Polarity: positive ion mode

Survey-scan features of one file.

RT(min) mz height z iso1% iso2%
14.38 443.325 2.1e1 - - -
14.38 156.994 1.6e1 - - -
14.39 839.483 2.5e1 - - -
14.39 144.986 1.5e1 - - -
14.39 113.966 1.3e1 - - -
14.39 572.499 1.3e1 - - -
14.39 566.575 1.3e1 - - -
14.40 223.990 2.3e1 - - -
14.40 594.593 1.5e1 - - -
14.40 564.547 1.5e1 - - -
14.41 839.507 2.3e1 - - -
14.41 355.276 1.9e1 - - -
14.42 620.619 1.7e1 - - -
14.43 137.968 1.4e1 - - -
14.44 186.982 3.6e1 - - -
14.44 245.884 2.7e1 - - -
14.45 578.573 1.6e1 - - -
14.47 506.472 1.2e1 - - -
14.48 115.965 2.5e1 - - -
14.48 592.582 1.9e1 - - -
14.48 635.627 1.5e1 - - -
14.48 117.964 1.4e1 - - -
14.49 580.569 1.9e1 - - -
14.49 117.958 1.3e1 - - -
14.49 101.013 1.2e1 - - -
14.49 658.617 1.1e1 - - -
14.50 145.955 3.6e1 - - -
14.52 290.607 1.6e1 - - -
14.52 492.455 1.2e1 - - -
14.53 165.994 1.9e1 - - -
14.53 554.562 1.6e1 1 50 -
14.53 590.569 1.3e1 - - -
14.54 243.885 6.1e1 - - -
14.55 840.495 1.7e1 - - -
14.55 571.468 1.4e1 - - -
14.55 562.520 1.4e1 - - -
14.57 114.013 1.3e1 - - -
14.57 468.462 1.3e1 - - -
14.58 564.552 1.8e1 - - -
14.59 101.072 2.2e1 - - -
14.59 636.646 1.7e1 - - -
14.59 506.471 1.6e1 - - -
14.59 144.986 1.3e1 - - -
14.60 457.303 1.5e1 - - -
14.60 554.560 1.3e1 - - -
14.60 115.968 2.3e1 - - -
14.60 616.569 1.2e1 - - -
14.61 541.192 5.6e1 1 44 -
14.61 140.994 4.9e1 - - -
14.61 143.959 4.7e1 - - -
14.61 245.880 2.8e1 - - -
14.61 590.560 2.0e1 - - -
14.61 620.605 1.8e1 - - -
14.61 257.264 1.6e1 - - -
14.61 522.506 1.6e1 - - -
14.61 895.408 1.4e1 - - -
14.61 640.130 1.2e1 - - -
14.62 312.258 3.4e1 - - -
14.62 987.518 2.9e1 - - -
14.62 302.977 2.5e1 - - -
14.62 494.473 2.2e1 - - -
14.62 141.956 1.6e1 - - -
14.62 468.448 1.5e1 - - -
14.62 672.649 1.2e1 - - -
14.62 413.278 1.2e1 - - -
14.63 467.271 3.5e1 - - -
14.63 449.252 3.4e1 - - -
14.63 715.194 1.3e1 - - -
14.63 560.521 1.2e1 - - -
14.64 271.094 5.1e1 - - -
14.64 502.727 1.2e1 - - -
14.64 481.458 1.1e1 - - -
14.65 965.531 4.6e1 - - -
14.65 540.555 2.0e1 - - -
14.65 607.170 1.9e1 - - -
14.65 947.525 1.3e1 - - -
14.65 540.190 4.7e1 - - -
14.65 284.915 2.6e1 - - -
14.65 622.604 1.9e1 - - -
14.65 564.542 1.8e1 - - -
14.65 502.214 1.6e1 - - -
14.65 596.620 1.4e1 - - -
14.65 568.145 1.3e1 1 46 -
14.66 732.433 2.3e1 - - -
14.66 536.184 1.7e1 - - -
14.66 291.608 1.5e1 - - -
14.66 586.526 1.2e1 - - -
14.67 1021.465 2.3e1 - - -
14.68 529.384 2.8e1 - - -
14.68 839.500 2.6e1 - - -
14.68 537.191 2.4e1 - - -
14.68 580.581 2.1e1 - - -
14.68 245.883 2.1e1 - - -
14.68 568.587 1.8e1 - - -
14.68 526.517 1.8e1 - - -
14.68 502.223 1.7e1 - - -
14.68 548.521 1.6e1 - - -
14.68 456.445 1.4e1 - - -
14.68 1022.441 1.3e1 - - -
14.68 727.483 1.2e1 - - -
14.69 987.516 3.9e1 - - -
14.69 449.259 3.6e1 - - -
14.69 520.489 1.9e1 - - -
14.69 110.018 1.2e1 - - -
14.70 731.439 5.3e1 - - -
14.70 639.124 4.3e1 - - -
14.70 566.555 2.3e1 - - -
14.70 648.638 2.2e1 - - -
14.70 576.560 1.9e1 - - -
14.70 522.493 1.8e1 - - -
14.70 269.091 1.1e1 - - -
14.71 965.547 4.4e1 - - -
14.71 610.630 2.0e1 - - -
14.71 482.475 1.9e1 - - -
14.71 618.597 1.8e1 - - -
14.71 518.472 1.4e1 - - -
14.71 286.912 1.2e1 - - -
14.71 483.268 4.2e1 - - -
14.71 685.124 2.1e1 - - -
14.71 594.585 1.8e1 - - -
14.71 588.540 1.4e1 - - -
14.71 767.481 1.2e1 - - -
14.72 527.232 3.0e1 - - -
14.72 480.443 2.1e1 - - -
14.72 662.650 1.8e1 - - -
14.72 271.596 1.4e1 - - -
14.73 578.559 2.0e1 - - -
14.73 468.459 1.8e1 - - -
14.73 642.595 1.2e1 - - -
14.74 534.505 1.8e1 - - -
14.74 687.128 1.7e1 - - -
14.74 504.464 1.5e1 - - -
14.74 518.472 1.4e1 - - -
14.74 484.267 1.3e1 - - -
14.74 676.687 1.2e1 - - -
14.75 483.276 4.3e1 - - -
14.75 566.573 2.1e1 - - -
14.75 895.422 1.7e1 - - -
14.75 726.493 1.2e1 - - -
14.76 592.578 2.2e1 - - -
14.77 302.979 2.8e1 - - -
14.77 528.322 1.8e1 - - -
14.77 651.653 1.5e1 - - -
14.77 525.518 1.2e1 - - -
14.78 641.128 2.2e1 - - -
14.78 520.475 2.1e1 - - -
14.78 634.640 1.9e1 - - -
14.78 144.979 1.8e1 - - -
14.78 583.606 1.4e1 - - -
14.78 101.963 1.3e1 - - -
14.79 621.607 1.5e1 - - -
14.79 117.959 1.5e1 - - -
14.79 664.688 1.4e1 - - -
14.80 506.262 5.8e1 - - -
14.80 508.485 2.5e1 - - -
14.80 632.613 2.1e1 - - -
14.80 648.647 1.5e1 - - -
14.81 223.987 2.3e1 - - -
14.81 548.520 1.7e1 - - -
14.82 568.575 2.5e1 - - -
14.82 101.071 2.3e1 - - -
14.82 552.544 2.2e1 - - -
14.82 641.113 2.2e1 - - -
14.82 482.467 2.0e1 - - -
14.82 591.575 1.4e1 - - -
14.82 606.596 2.3e1 - - -
14.82 492.450 2.0e1 - - -
14.82 873.500 1.9e1 - - -
14.82 482.478 1.9e1 - - -
14.82 638.642 1.5e1 - - -
14.82 578.189 1.4e1 - - -
14.82 1023.466 1.2e1 - - -
14.82 633.625 1.1e1 - - -
14.83 518.478 1.8e1 - - -
14.83 574.529 1.8e1 - - -
14.84 508.492 2.5e1 - - -
14.84 449.259 2.5e1 - - -
14.84 508.267 1.8e1 - - -
14.84 646.625 1.8e1 - - -
14.84 114.015 1.5e1 - - -
14.84 565.558 1.4e1 - - -
14.84 640.128 1.4e1 - - -
14.84 101.504 1.3e1 - - -
14.85 510.497 2.9e1 - - -
14.85 480.443 2.3e1 - - -
14.85 223.992 2.0e1 - - -
14.85 649.643 1.4e1 - - -
14.85 686.669 1.3e1 - - -
14.86 144.985 2.0e1 - - -
14.86 672.636 1.8e1 - - -
14.86 607.609 1.4e1 - - -
14.86 861.482 1.2e1 - - -
14.87 590.562 2.5e1 - - -
14.87 521.504 1.7e1 - - -
14.87 532.482 1.7e1 - - -
14.87 658.619 1.4e1 - - -
14.87 542.558 1.2e1 - - -
14.87 510.506 3.0e1 - - -
14.87 605.571 1.6e1 - - -
14.88 284.909 3.0e1 - - -
